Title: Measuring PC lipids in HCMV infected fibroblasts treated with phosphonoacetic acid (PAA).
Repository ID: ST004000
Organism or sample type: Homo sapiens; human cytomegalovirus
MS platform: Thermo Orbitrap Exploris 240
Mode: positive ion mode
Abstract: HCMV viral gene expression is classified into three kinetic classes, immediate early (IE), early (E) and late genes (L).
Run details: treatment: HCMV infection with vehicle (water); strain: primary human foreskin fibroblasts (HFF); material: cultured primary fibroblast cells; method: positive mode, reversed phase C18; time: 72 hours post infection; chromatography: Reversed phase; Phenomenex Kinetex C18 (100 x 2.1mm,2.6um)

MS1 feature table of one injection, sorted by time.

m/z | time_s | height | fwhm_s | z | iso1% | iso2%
720.6475 | 727 | 9.6e4 | 8 | - | - | -
379.9164 | 727 | 9.4e4 | 15 | - | - | -
230.2115 | 727 | 8.7e4 | 12 | - | - | -
942.8480 | 728 | 5.7e5 | 12 | 1 | 68 | -
829.7254 | 728 | 4.7e5 | 6 | 1 | 59 | -
956.8642 | 728 | 3.1e5 | 21 | 1 | 72 | -
845.6998 | 728 | 1.6e5 | 4 | - | - | -
1035.9134 | 728 | 1.1e5 | 4 | - | - | -
422.3268 | 728 | 6.6e4 | 9 | - | - | -
560.8706 | 728 | 6.1e4 | 10 | - | - | -
311.2344 | 729 | 8.8e4 | 8 | - | - | -
578.4413 | 730 | 1.3e5 | 28 | - | - | -
738.5489 | 730 | 8.0e4 | 4 | - | - | -
762.7115 | 731 | 8.2e5 | 6 | 1 | 48 | -
675.6070 | 731 | 1.7e5 | 6 | - | - | -
277.1797 | 731 | 1.2e5 | 32 | - | - | -
559.4935 | 731 | 1.1e5 | 27 | - | - | -
515.8911 | 731 | 9.4e4 | 19 | - | - | -
713.5635 | 732 | 3.2e5 | 4 | - | - | -
973.8977 | 732 | 1.6e5 | 7 | - | - | -
468.3888 | 732 | 1.2e5 | 7 | - | - | -
871.7144 | 733 | 6.7e5 | 6 | 1 | 78 | 24
888.8012 | 733 | 6.4e5 | 8 | 1 | 48 | -
680.6338 | 733 | 5.8e5 | 6 | 1 | 65 | -
1317.2189 | 733 | 5.5e5 | 4 | 1 | 87 | -
1322.1740 | 733 | 5.4e5 | 4 | - | - | -
430.2433 | 733 | 4.6e5 | 91 | - | - | -
694.7178 | 733 | 2.4e5 | 5 | - | - | -
216.1958 | 733 | 1.6e5 | 8 | - | - | -
698.6806 | 734 | 7.5e5 | 5 | 1 | 50 | -
663.5475 | 734 | 5.2e5 | 4 | - | - | -
713.6995 | 734 | 4.2e5 | 4 | - | - | -
1288.1317 | 734 | 3.8e5 | 4 | - | - | -
971.8826 | 734 | 2.4e5 | 15 | - | - | -
549.2405 | 734 | 1.7e5 | 16 | - | - | -
948.8566 | 734 | 1.6e5 | 7 | - | - | -
560.4306 | 734 | 1.5e5 | 22 | - | - | -
564.4249 | 734 | 1.5e5 | 8 | - | - | -
1247.0211 | 734 | 1.5e5 | 4 | - | - | -
479.4078 | 734 | 1.2e5 | 13 | - | - | -
802.7431 | 735 | 6.8e5 | 4 | 1 | 56 | -
774.7120 | 735 | 5.6e5 | 5 | - | - | -
775.7162 | 735 | 5.1e5 | 4 | - | - | -
1037.8500 | 735 | 4.7e5 | 4 | 1 | 67 | -
225.2093 | 735 | 1.5e5 | 6 | - | - | -
984.8945 | 736 | 6.2e5 | 20 | - | - | -
788.7275 | 736 | 5.0e5 | 5 | 1 | 47 | -
280.1623 | 736 | 4.6e5 | 355 | - | - | -
745.6603 | 736 | 2.4e5 | 4 | - | - | -
506.4201 | 736 | 2.2e5 | 6 | - | - | -
905.7566 | 736 | 3.6e5 | 11 | - | - | -
256.0460 | 736 | 2.7e5 | 30 | - | - | -
1276.1898 | 736 | 2.2e5 | 4 | - | - | -
951.8204 | 737 | 5.6e5 | 6 | - | - | -
1722.4670 | 737 | 4.8e5 | 5 | 1 | 103 | -
652.6713 | 737 | 4.1e5 | 97 | 1 | 48 | -
261.1485 | 737 | 3.5e5 | 41 | - | - | -
1533.3601 | 737 | 3.5e5 | 6 | - | - | -
273.2577 | 737 | 3.0e5 | 6 | - | - | -
665.4599 | 737 | 2.5e5 | 14 | - | - | -
526.4309 | 737 | 2.5e5 | 12 | - | - | -
367.3763 | 737 | 2.0e5 | 12 | - | - | -
352.8975 | 737 | 1.6e5 | 66 | - | - | -
798.5878 | 738 | 8.2e5 | 12 | 1 | 59 | -
317.2409 | 738 | 6.5e5 | 22 | - | - | -
950.8168 | 738 | 5.7e5 | 18 | - | - | -
257.2263 | 738 | 5.1e5 | 6 | - | - | -
287.2733 | 738 | 4.9e5 | 6 | - | - | -
970.8786 | 738 | 4.9e5 | 18 | - | - | -
303.2254 | 738 | 4.8e5 | 38 | - | - | -
371.3155 | 738 | 4.5e5 | 416 | - | - | -
259.2420 | 738 | 3.8e5 | 8 | - | - | -
233.2264 | 738 | 3.4e5 | 6 | - | - | -
203.1795 | 738 | 3.3e5 | 6 | - | - | -
682.6498 | 738 | 2.8e5 | 6 | - | - | -
458.4204 | 738 | 2.5e5 | 15 | - | - | -
289.2096 | 738 | 2.4e5 | 17 | - | - | -
758.5671 | 738 | 2.2e5 | 6 | - | - | -
215.1796 | 739 | 2.6e5 | 9 | - | - | -
279.0933 | 739 | 2.6e5 | 12 | - | - | -
371.3673 | 739 | 2.4e5 | 7 | - | - | -
1034.9117 | 739 | 2.0e5 | 12 | - | - | -
1020.8932 | 739 | 1.6e5 | 11 | - | - | -
761.2204 | 739 | 1.3e5 | 26 | - | - | -
838.7857 | 740 | 5.3e5 | 8 | 1 | 70 | -
219.1744 | 740 | 3.4e5 | 10 | - | - | -
809.5643 | 740 | 3.4e5 | 5 | - | - | -
681.4836 | 740 | 3.0e5 | 11 | - | - | -
760.5847 | 740 | 3.0e5 | 12 | - | - | -
436.3421 | 740 | 2.2e5 | 14 | - | - | -
931.7725 | 741 | 3.8e5 | 12 | 1 | 67 | -
667.6903 | 741 | 3.4e5 | 18 | - | - | -
532.4357 | 741 | 2.4e5 | 27 | - | - | -
590.4326 | 741 | 2.4e5 | 12 | - | - | -
748.6964 | 741 | 1.8e5 | 4 | - | - | -
202.1801 | 741 | 1.7e5 | 6 | - | - | -
1345.2490 | 742 | 1.7e5 | 4 | 1 | 123 | -
1010.9105 | 743 | 7.0e5 | 12 | 1 | 60 | -
982.8795 | 743 | 4.7e5 | 7 | 1 | 48 | -
976.8312 | 743 | 1.7e5 | 5 | - | - | -
